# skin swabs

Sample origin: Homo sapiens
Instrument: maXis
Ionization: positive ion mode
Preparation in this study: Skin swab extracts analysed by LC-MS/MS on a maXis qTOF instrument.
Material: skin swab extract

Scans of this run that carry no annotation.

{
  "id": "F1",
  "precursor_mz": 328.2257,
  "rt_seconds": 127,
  "peaks": [[90.0670, 3], [95.0860, 3], [116.0699, 4], [133.0864, 17], [171.0995, 3], [177.1117, 13], [191.0907, 3], [195.1293, 3], [196.0639, 3], [207.1559, 5], [265.1294, 9], [266.1302, 3], [282.1876, 4], [283.1767, 100], [283.2182, 5], [283.2450, 4], [284.1783, 11], [285.1792, 8], [304.0510, 4], [310.1866, 5], [311.1330, 8], [326.2287, 4]]
}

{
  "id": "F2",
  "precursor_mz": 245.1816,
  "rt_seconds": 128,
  "peaks": [[113.9910, 39], [132.1027, 53], [187.1005, 58], [187.1809, 17], [227.1210, 100]]
}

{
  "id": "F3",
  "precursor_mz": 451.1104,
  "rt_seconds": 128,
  "peaks": [[131.0961, 20], [164.9252, 18], [169.0227, 21], [177.1262, 21], [222.1126, 26], [228.1175, 19], [234.0706, 22], [237.0528, 18], [243.0512, 19], [245.1010, 23], [262.1270, 19], [264.1065, 23], [282.0873, 16], [327.2041, 41], [331.1668, 45], [355.1769, 29], [370.9052, 17], [371.1764, 17], [372.2019, 21], [372.2659, 100], [381.2006, 24], [449.1046, 16]]
}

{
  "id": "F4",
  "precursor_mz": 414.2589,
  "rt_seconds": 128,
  "peaks": [[107.0867, 90], [127.0715, 56], [132.1007, 41], [136.0754, 36], [184.1377, 81], [191.1115, 40], [220.1604, 45], [225.0689, 46], [228.1194, 67], [238.1739, 44], [264.1758, 100], [281.0984, 98], [367.1787, 30], [372.2310, 51], [378.0650, 45], [412.2026, 53], [412.2535, 37]]
}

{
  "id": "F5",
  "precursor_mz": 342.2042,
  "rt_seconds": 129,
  "peaks": [[131.0668, 13], [171.0981, 15], [175.0963, 18], [177.0600, 23], [178.1161, 18], [192.0795, 9], [234.1101, 10], [235.1210, 13], [251.1470, 16], [259.1574, 15], [297.1574, 100], [298.1564, 15], [324.1983, 13], [327.1987, 31]]
}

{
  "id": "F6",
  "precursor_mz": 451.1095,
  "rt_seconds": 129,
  "peaks": [[133.0860, 12], [193.0416, 12], [214.0955, 12], [215.1043, 19], [222.9879, 18], [227.1165, 11], [239.0890, 19], [239.1142, 22], [269.1640, 16], [283.1091, 32], [284.1159, 8], [327.2017, 13], [331.1748, 59], [332.1820, 9], [369.2217, 12], [371.2193, 18], [372.2617, 100], [372.3153, 17], [373.2634, 10], [397.3718, 13], [406.0089, 20], [427.0450, 12]]
}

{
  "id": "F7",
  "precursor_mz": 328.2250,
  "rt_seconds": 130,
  "peaks": [[89.0599, 4], [103.0396, 2], [104.0432, 1], [133.0863, 5], [143.1189, 1], [177.1129, 6], [209.1103, 2], [247.1280, 1], [249.2516, 1], [265.0829, 1], [265.1258, 4], [266.1298, 1], [283.0938, 2], [283.1746, 100], [283.2591, 1], [284.1770, 14], [285.1768, 2], [286.2917, 1], [308.1122, 1], [310.1912, 2], [311.1379, 3], [326.2242, 2]]
}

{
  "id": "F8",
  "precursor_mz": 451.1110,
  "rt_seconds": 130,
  "peaks": [[180.1075, 11], [186.1233, 7], [202.8020, 7], [221.1361, 9], [243.1238, 12], [248.0383, 7], [265.1092, 6], [284.8775, 8], [302.1723, 8], [323.2353, 10], [331.1724, 36], [332.1777, 23], [341.2167, 8], [371.1658, 14], [371.2305, 10], [372.2609, 100], [372.8915, 7], [373.2560, 10], [383.1227, 6], [389.2534, 10], [401.1849, 7], [448.8910, 9]]
}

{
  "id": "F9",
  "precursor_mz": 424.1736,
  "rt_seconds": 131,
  "peaks": [[84.0431, 9], [95.0854, 13], [133.0817, 9], [161.1130, 7], [177.0919, 9], [177.1169, 6], [195.0853, 7], [199.1309, 6], [202.9764, 8], [206.0280, 12], [283.1450, 8], [283.1895, 8], [309.2069, 8], [327.2038, 48], [333.2193, 8], [341.1826, 10], [344.2299, 100], [345.2311, 8], [346.2194, 8], [379.1704, 9], [388.1567, 10], [415.1618, 8]]
}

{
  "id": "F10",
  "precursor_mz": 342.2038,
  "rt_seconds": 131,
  "peaks": [[89.0603, 12], [103.0366, 13], [120.0601, 4], [127.0419, 7], [134.0896, 10], [165.0956, 11], [177.1125, 8], [187.1551, 9], [209.1718, 7], [227.1962, 6], [260.0040, 11], [263.1980, 3], [269.1572, 8], [296.1688, 7], [297.1552, 100], [298.1499, 8], [306.9836, 6], [323.1639, 8], [325.2197, 10], [325.8972, 8], [327.2007, 64]]
}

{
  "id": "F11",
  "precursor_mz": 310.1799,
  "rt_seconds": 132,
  "peaks": [[103.0372, 83], [119.0653, 87], [177.1060, 79], [190.8533, 73], [204.9669, 84], [224.0914, 58], [235.1093, 86], [244.9847, 100], [253.2907, 75], [265.1296, 87], [266.1294, 52], [282.1891, 64]]
}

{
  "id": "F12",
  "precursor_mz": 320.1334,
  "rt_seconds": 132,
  "peaks": [[158.0837, 9], [172.1133, 25], [183.8377, 5], [187.1105, 21], [206.1420, 23], [242.2155, 14], [261.1304, 100], [296.0332, 23], [302.9886, 10], [303.1402, 15], [305.2759, 23], [318.0815, 14]]
}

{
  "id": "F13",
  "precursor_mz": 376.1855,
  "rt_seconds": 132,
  "peaks": [[138.0541, 53], [158.9638, 77], [171.0961, 90], [190.9221, 18], [233.0594, 82], [261.1461, 61], [283.0699, 54], [304.8372, 67], [319.1512, 100], [370.8734, 20]]
}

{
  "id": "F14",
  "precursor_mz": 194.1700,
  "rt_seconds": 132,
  "peaks": [[138.0639, 100], [151.9481, 94], [177.0932, 48], [194.1738, 19]]
}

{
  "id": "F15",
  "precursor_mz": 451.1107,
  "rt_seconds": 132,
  "peaks": [[97.0619, 42], [124.1215, 16], [161.1338, 43], [201.0712, 22], [235.9753, 28], [241.1378, 16], [257.0735, 26], [259.0089, 19], [269.1670, 40], [287.0010, 31], [309.0932, 22], [327.1375, 28], [331.1716, 19], [339.2134, 17], [346.1785, 22], [347.1620, 31], [357.2239, 42], [371.2323, 100], [372.2593, 42], [373.2726, 26], [416.2147, 20], [449.2469, 23]]
}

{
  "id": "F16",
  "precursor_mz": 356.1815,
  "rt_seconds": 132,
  "peaks": [[89.0598, 11], [103.0405, 27], [110.0688, 12], [147.0683, 11], [161.0977, 11], [171.0952, 13], [204.1239, 12], [219.1295, 14], [221.1111, 11], [221.1437, 16], [239.1546, 15], [282.1886, 17], [297.0948, 10], [310.1897, 83], [311.1325, 19], [311.1940, 20], [313.1790, 13], [323.1735, 22], [326.2307, 9], [341.1791, 100], [354.1729, 12], [354.2104, 25]]
}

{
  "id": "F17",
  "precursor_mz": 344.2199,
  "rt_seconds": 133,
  "peaks": [[89.0511, 2], [108.0755, 2], [130.0598, 2], [133.0845, 10], [177.1124, 10], [213.1962, 2], [221.1424, 4], [239.1421, 2], [283.1775, 2], [284.1721, 2], [298.1607, 2], [305.2372, 2], [310.1936, 2], [327.2017, 100], [327.2787, 2], [328.1461, 2], [328.2096, 9], [329.2101, 2], [335.6682, 2], [341.8711, 2], [342.1528, 2], [342.2869, 2]]
}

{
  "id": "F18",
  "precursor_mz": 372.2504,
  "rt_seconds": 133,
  "peaks": [[129.0414, 8], [133.0895, 6], [163.0972, 8], [177.1024, 8], [221.1450, 9], [246.1102, 8], [247.1189, 12], [249.1500, 5], [261.1481, 9], [269.1787, 9], [293.1759, 4], [309.1567, 6], [321.1257, 6], [327.2027, 100], [328.2120, 4], [337.2054, 7], [339.2490, 4], [354.2075, 22], [355.1565, 5], [355.2107, 13], [356.2162, 7], [370.2074, 6]]
}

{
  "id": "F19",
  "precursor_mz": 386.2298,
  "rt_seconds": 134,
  "peaks": [[131.0927, 18], [133.0834, 10], [163.0958, 19], [177.1132, 10], [204.1234, 18], [271.0810, 3], [312.1587, 13], [333.0059, 13], [341.1837, 49], [342.1826, 10], [342.2654, 11], [343.2897, 5], [350.2137, 15], [353.1449, 15], [368.1876, 3], [368.2342, 20], [371.1821, 9], [371.2340, 10], [384.1775, 10], [386.2339, 100]]
}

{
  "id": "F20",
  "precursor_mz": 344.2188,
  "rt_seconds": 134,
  "peaks": [[87.0428, 2], [89.0596, 5], [133.0853, 12], [177.1111, 7], [178.1174, 1], [195.1257, 1], [221.1414, 2], [239.1464, 2], [283.1766, 2], [310.1980, 1], [327.2014, 100], [327.2574, 1], [327.2991, 1], [328.2064, 17], [329.2189, 3]]
}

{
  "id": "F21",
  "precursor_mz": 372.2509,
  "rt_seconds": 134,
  "peaks": [[116.0658, 7], [133.0880, 11], [160.0947, 8], [177.1164, 6], [191.0901, 4], [228.1174, 4], [248.1545, 5], [292.1690, 4], [326.2195, 8], [327.2002, 100], [328.2034, 23], [328.2413, 5], [336.1936, 14], [344.1228, 5], [354.2121, 37], [354.2752, 6], [355.1633, 8], [355.2105, 13], [356.2192, 6], [370.1788, 5], [370.2111, 6], [370.2408, 7]]
}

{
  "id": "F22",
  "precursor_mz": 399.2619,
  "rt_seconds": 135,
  "peaks": [[110.0701, 10], [160.0978, 23], [161.0995, 9], [176.1300, 9], [204.1240, 33], [220.1554, 13], [248.1495, 25], [250.1510, 7], [292.1383, 8], [294.1776, 11], [326.1888, 7], [326.2247, 21], [327.2274, 9], [328.2217, 8], [336.1939, 16], [342.6838, 11], [354.2146, 100], [354.3192, 10], [355.2178, 23], [378.9516, 11], [381.0582, 7], [384.2142, 12]]
}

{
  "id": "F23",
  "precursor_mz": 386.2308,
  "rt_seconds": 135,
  "peaks": [[185.1616, 12], [198.1061, 8], [219.1134, 13], [239.1498, 8], [241.1398, 12], [248.1438, 9], [251.0495, 7], [284.0798, 7], [294.1895, 12], [306.1684, 11], [307.1770, 5], [327.1982, 18], [340.2552, 10], [341.1837, 30], [342.1724, 10], [350.2169, 11], [351.1852, 7], [355.1949, 10], [368.1793, 8], [370.2438, 7], [371.2088, 8], [386.2361, 100]]
}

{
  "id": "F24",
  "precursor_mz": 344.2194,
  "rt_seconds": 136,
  "peaks": [[89.0562, 3], [104.0495, 1], [132.0729, 1], [133.0865, 14], [134.0884, 1], [140.0701, 2], [177.1095, 9], [177.1429, 1], [214.1168, 1], [218.0610, 2], [221.1368, 1], [223.1495, 1], [239.1598, 2], [309.1910, 3], [314.9147, 1], [327.2015, 100], [328.2038, 15], [329.2031, 4], [342.2188, 1]]
}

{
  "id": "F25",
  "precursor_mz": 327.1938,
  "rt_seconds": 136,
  "peaks": [[91.0726, 19], [114.0550, 15], [133.0862, 100], [134.0892, 32], [162.0387, 19], [177.1125, 12], [178.1145, 16], [179.1322, 12], [221.1361, 12], [228.1116, 11], [239.1438, 10], [269.1038, 13], [283.1748, 22], [306.8923, 6], [308.1504, 9], [311.1595, 13], [325.0833, 4]]
}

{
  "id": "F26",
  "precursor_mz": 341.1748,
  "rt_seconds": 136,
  "peaks": [[85.0984, 82], [133.0699, 65], [219.1111, 16], [235.1147, 65], [270.1633, 100], [283.1695, 36], [289.9528, 45], [296.7868, 11], [307.1814, 33], [323.1210, 98], [324.2230, 50], [326.0234, 69], [327.2036, 85], [339.2981, 45]]
}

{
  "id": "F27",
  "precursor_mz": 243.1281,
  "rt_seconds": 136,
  "peaks": [[86.0868, 8], [124.9700, 11], [132.0976, 10], [197.1039, 5], [197.1292, 23], [212.1477, 13], [221.9458, 9], [227.1885, 10], [243.1319, 100]]
}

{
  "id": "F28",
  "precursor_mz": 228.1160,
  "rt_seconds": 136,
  "peaks": [[128.9501, 5], [149.0937, 17], [164.9399, 13], [186.9538, 17], [209.1544, 10], [228.1197, 100]]
}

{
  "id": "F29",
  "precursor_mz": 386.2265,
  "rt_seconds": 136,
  "peaks": [[131.0515, 25], [147.1114, 17], [174.1143, 17], [195.1229, 25], [218.1340, 22], [219.1225, 21], [220.1013, 28], [226.0472, 21], [287.1425, 30], [303.1417, 20], [317.1587, 15], [334.1976, 21], [340.2088, 30], [341.1825, 100], [350.1818, 32], [352.1672, 26], [368.2037, 31], [368.2354, 20], [369.2096, 34], [371.1949, 25], [371.2289, 58], [384.2251, 19]]
}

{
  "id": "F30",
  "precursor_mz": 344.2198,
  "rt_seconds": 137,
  "peaks": [[89.0590, 5], [133.0844, 13], [156.0819, 1], [163.0791, 1], [177.1113, 11], [210.1541, 1], [221.1396, 3], [239.1465, 3], [283.1744, 2], [284.1815, 1], [309.1911, 2], [327.2012, 100], [327.2671, 1], [328.2044, 13], [329.2076, 2]]
}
